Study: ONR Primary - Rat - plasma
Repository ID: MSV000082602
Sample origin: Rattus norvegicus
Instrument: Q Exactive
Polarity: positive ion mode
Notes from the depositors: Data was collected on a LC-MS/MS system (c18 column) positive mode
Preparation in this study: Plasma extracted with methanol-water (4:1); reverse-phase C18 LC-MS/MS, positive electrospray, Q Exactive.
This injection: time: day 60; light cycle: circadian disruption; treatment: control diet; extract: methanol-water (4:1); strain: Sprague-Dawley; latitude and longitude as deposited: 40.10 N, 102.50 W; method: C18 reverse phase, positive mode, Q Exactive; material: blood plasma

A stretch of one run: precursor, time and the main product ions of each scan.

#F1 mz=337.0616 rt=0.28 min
strong (>30%): 337.0615
medium (5-30%): 204.0243 132.0031 279.0559 203.0765 175.0453 140.0681 138.0525 247.0664 217.0560 178.0086 146.0188 233.0508 221.0874
weak (<5%): 164.0293 62.9821 80.9480 160.0344 261.0454 265.0643 189.0611 184.0944

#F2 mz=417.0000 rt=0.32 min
strong (>30%): 381.0255 199.9905
medium (5-30%): 135.0031 255.0328 80.9480 359.0436 191.0401
weak (<5%): 323.0199 269.0483 337.0359 382.0293 298.9577 180.9049 62.9822 191.0769 82.9450 171.9963 284.7552 331.1365 399.0308 88.8756

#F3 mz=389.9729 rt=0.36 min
strong (>30%): 291.9725 132.0031 301.9931 345.9834 279.0037 146.0188 389.9738 321.9821 273.9617
medium (5-30%): 149.8989 253.0248 204.9409 218.9568 304.9805 169.9248 251.9931 222.9514 130.9955 261.9984 87.9769
weak (<5%): 104.9925 264.9614

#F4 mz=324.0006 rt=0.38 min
strong (>30%): 264.9880
medium (5-30%): 324.0009 198.9538 239.0088 196.9986 212.9697 282.9981 181.9510 158.9589 238.0020 107.0578 196.9379 281.9915 112.9296 251.9797 105.0423 265.9901 195.9668 200.9694 182.9952
weak (<5%): 222.9547 129.9322

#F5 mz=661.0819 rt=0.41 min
strong (>30%): 315.0794
medium (5-30%): 316.0831 58.0657
weak (<5%): 369.0000 182.0423 405.0097 420.8712 661.0788 241.2642 155.9932 72.0810 67.9888 54.9932

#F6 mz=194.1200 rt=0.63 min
strong (>30%): 194.1174 135.0440
medium (5-30%): 174.0123 138.0198 58.0656 188.9243 129.0147
weak (<5%): 102.0276 170.9133 160.0148 107.0491 124.0223 137.0223 89.0596 136.0476 133.0274 115.0168 173.0145 113.9638 131.0119

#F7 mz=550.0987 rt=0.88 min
strong (>30%): 188.0705 205.0971
medium (5-30%): 146.0600 302.0191 346.0103 112.0993
weak (<5%): 189.0744 144.0808 206.1000

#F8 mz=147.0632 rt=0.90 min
strong (>30%): 118.0650
medium (5-30%): 119.0685 91.0542 147.0634
weak (<5%): 117.0573

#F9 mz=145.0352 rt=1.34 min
strong (>30%): 122.0192
medium (5-30%): 118.0651 84.9598 97.0077
weak (<5%): 102.9701 102.0549 121.9662 88.0394 78.9974 118.8637 124.0160 111.9386 60.0451

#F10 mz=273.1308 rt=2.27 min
strong (>30%): 273.1302
medium (5-30%): 58.0656 232.9294

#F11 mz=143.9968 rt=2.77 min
strong (>30%): 84.9598 122.0192 120.0236
medium (5-30%): 97.0076 102.9702 120.9809 79.0180 88.0230
weak (<5%): 121.9662 102.9479 78.9972 120.9649 102.0126 56.9653 60.9582 118.0543 56.9817 50.0056

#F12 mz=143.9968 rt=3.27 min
strong (>30%): 122.0192 84.9598 120.0235 97.0076
medium (5-30%): 102.9703 120.9806 121.9658 60.9580
weak (<5%): 78.9972 102.0128 98.0962 56.9653 120.9649 119.9507 134.0127 104.0084 102.0320 88.0229 71.9521

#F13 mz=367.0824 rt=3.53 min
strong (>30%): 287.1247
medium (5-30%): 264.9872 166.0232 101.9694 90.0084

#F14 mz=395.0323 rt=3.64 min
strong (>30%): 385.0481 367.0375
medium (5-30%): 305.7401 284.7729 195.8179

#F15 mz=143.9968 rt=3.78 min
strong (>30%): 122.0192 84.9598 120.0236
medium (5-30%): 102.9703 97.0076 121.9662 120.9807
weak (<5%): 78.9971 60.9581 79.0180 102.0133 88.0232 120.9651 134.0122 98.0974 56.9652 83.9297 102.9483 62.9295 60.9867 66.0523

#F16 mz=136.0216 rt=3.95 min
strong (>30%): 136.0215
weak (<5%): 107.0856 121.0888 109.1007 93.0697 70.9417 95.0851 91.0543 79.0543 73.8763 121.8420

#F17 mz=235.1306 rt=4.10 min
strong (>30%): 235.1303 193.9299
medium (5-30%): 211.9406 188.9252 73.1069 100.0643 77.0600

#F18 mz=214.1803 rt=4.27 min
strong (>30%): 149.9404 131.9299
medium (5-30%): 90.9032 173.0007 131.9739
weak (<5%): 167.9506 95.0854 88.0759 176.9377 141.0004 84.9598 158.0264 204.9331 158.9282 149.9842

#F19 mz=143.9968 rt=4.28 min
strong (>30%): 122.0192 84.9598 120.0236
medium (5-30%): 97.0076 121.9661 102.9702 120.9809 60.9580 79.0180
weak (<5%): 88.0233 78.9973 102.0128 119.9512 62.9295 56.9653 120.9653 102.0912 140.0299 83.9299

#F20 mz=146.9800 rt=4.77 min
strong (>30%): 123.9643
medium (5-30%): 124.0150 64.9275 105.9539
weak (<5%): 122.0189 142.0253 130.0285 128.9505 123.0226 105.0692 122.9695 146.9803 119.0856 91.0537 91.9813 121.9660 60.9678

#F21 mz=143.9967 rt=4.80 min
strong (>30%): 121.9661 122.0192 84.9598 120.0236
medium (5-30%): 62.9294 97.0077 102.9704 79.0180 120.9651 120.9808 88.0233 103.9556 60.9582
weak (<5%): 56.9654 61.9282 134.0116 102.0125 119.9671 81.0144 78.9967 70.0132

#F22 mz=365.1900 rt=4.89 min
strong (>30%): 319.1426 301.1331 126.0525 262.2147 307.2721
medium (5-30%): 365.1914 283.1216 240.2317 69.0450 158.0876 349.3256 350.8233 66.0948

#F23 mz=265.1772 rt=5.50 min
strong (>30%): 265.1768
medium (5-30%): 219.8761 242.8919

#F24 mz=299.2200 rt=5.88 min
strong (>30%): 299.2210 112.0998
medium (5-30%): 282.2780 215.9015 253.8807 197.8917 153.1253 121.1010 258.8550
weak (<5%): 188.1305

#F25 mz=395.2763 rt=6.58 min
strong (>30%): 395.2764
medium (5-30%): 366.8027 164.1033 172.1543 62.0286 193.1810

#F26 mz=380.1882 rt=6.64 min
strong (>30%): 357.1721 339.1605
medium (5-30%): 337.1449 140.0382 92.0720 101.9343 296.0706 216.2625

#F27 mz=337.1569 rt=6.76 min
strong (>30%): 291.1249 273.1139 271.0994
medium (5-30%): 309.1365 314.1409 253.0887 218.8681 292.1285 296.1297 269.0835
weak (<5%): 72.9374 270.1033 205.0672 93.0696 134.9736 94.9645 69.0702

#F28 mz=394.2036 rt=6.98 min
strong (>30%): 371.1878 353.1773
medium (5-30%): 351.1612 372.1915 354.1801 369.1720
weak (<5%): 369.0542 266.7424

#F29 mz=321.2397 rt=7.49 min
strong (>30%): 321.2391
medium (5-30%): 274.8534 256.8423
weak (<5%): 174.0425 262.9941 192.8777 89.9994

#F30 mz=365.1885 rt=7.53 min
strong (>30%): 301.1457 319.1563 281.1196
medium (5-30%): 299.1300 279.1038 283.1341 320.1601 297.1147 337.1674 302.1490 347.2951
weak (<5%): 72.9373 90.9476 81.0700 324.1632 95.0490 342.1731 67.0545 233.0972 70.9581 95.0853 107.0851
